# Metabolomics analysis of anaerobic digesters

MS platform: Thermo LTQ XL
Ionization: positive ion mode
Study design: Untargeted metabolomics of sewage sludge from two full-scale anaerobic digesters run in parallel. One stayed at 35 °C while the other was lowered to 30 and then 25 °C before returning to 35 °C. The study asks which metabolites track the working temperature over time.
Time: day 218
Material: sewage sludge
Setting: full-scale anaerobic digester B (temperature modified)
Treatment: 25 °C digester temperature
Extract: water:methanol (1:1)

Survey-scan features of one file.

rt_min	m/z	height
23.79	123.091	2.3e5
23.79	158.012	8.2e3
23.81	60.044	4.1e5
23.81	146.093	1.7e4
23.81	178.125	1.3e4
23.81	69.044	8.0e3
23.84	590.424	8.5e3
23.84	328.320	8.0e3
23.87	415.324	8.6e3
23.88	435.250	1.2e4
23.90	64.015	2.2e5
23.90	165.109	1.9e5
23.93	112.895	2.3e4
23.93	114.091	1.8e4
23.94	287.116	8.4e4
23.94	96.921	1.2e4
23.97	81.044	1.1e4
24.00	166.114	1.0e4
24.00	286.108	9.5e3
24.02	146.094	1.1e4
24.02	199.180	1.0e4
24.02	391.284	9.1e3
24.02	326.068	8.0e3
24.03	81.987	2.1e4
24.03	178.125	1.1e4
24.03	503.376	1.1e4
24.03	459.350	9.3e3
24.06	164.120	8.2e3
24.06	164.096	8.2e3
24.08	455.347	1.2e4
24.08	288.117	8.9e3
24.09	60.044	3.6e5
24.09	64.015	2.1e5
24.09	164.140	1.1e4
24.09	144.982	9.7e3
24.11	165.109	1.8e5
24.11	81.044	1.1e4
24.12	268.096	1.5e4
24.12	150.094	8.5e3
24.14	60.044	2.9e5
24.14	164.079	1.1e4
24.15	192.141	2.2e4
24.15	105.042	1.1e4
24.20	114.091	1.7e4
24.20	146.093	1.3e4
24.20	286.106	1.3e4
24.20	286.122	8.9e3
24.20	372.347	7.9e3
24.22	302.305	1.2e4
24.25	326.066	9.2e3
24.26	165.109	1.7e5
24.26	118.086	1.1e5
24.26	164.079	9.9e3
24.29	178.125	1.1e4
24.31	164.106	4.6e4
24.32	123.091	2.3e5
24.40	60.044	3.6e5
24.41	79.989	4.1e5
24.41	146.094	1.0e4
24.48	286.118	2.5e4
24.49	164.106	4.1e4
24.49	81.044	1.2e4
24.51	83.060	1.1e4
24.57	120.966	1.2e4
24.57	104.992	1.0e4
24.60	268.098	9.3e3
24.63	79.989	3.8e5
24.64	60.044	3.4e5
24.64	64.015	1.8e5
24.64	81.987	1.7e4
24.67	60.044	3.1e5
24.67	81.044	8.8e3
24.69	286.118	2.0e4
24.71	60.044	3.3e5
24.72	164.107	3.8e4
24.72	286.108	1.1e4
24.74	164.113	3.4e4
24.80	164.116	1.3e4
24.80	105.042	7.8e3
24.88	79.989	3.5e5
24.91	104.992	1.8e4
24.92	60.044	3.1e5
24.94	64.015	2.2e5
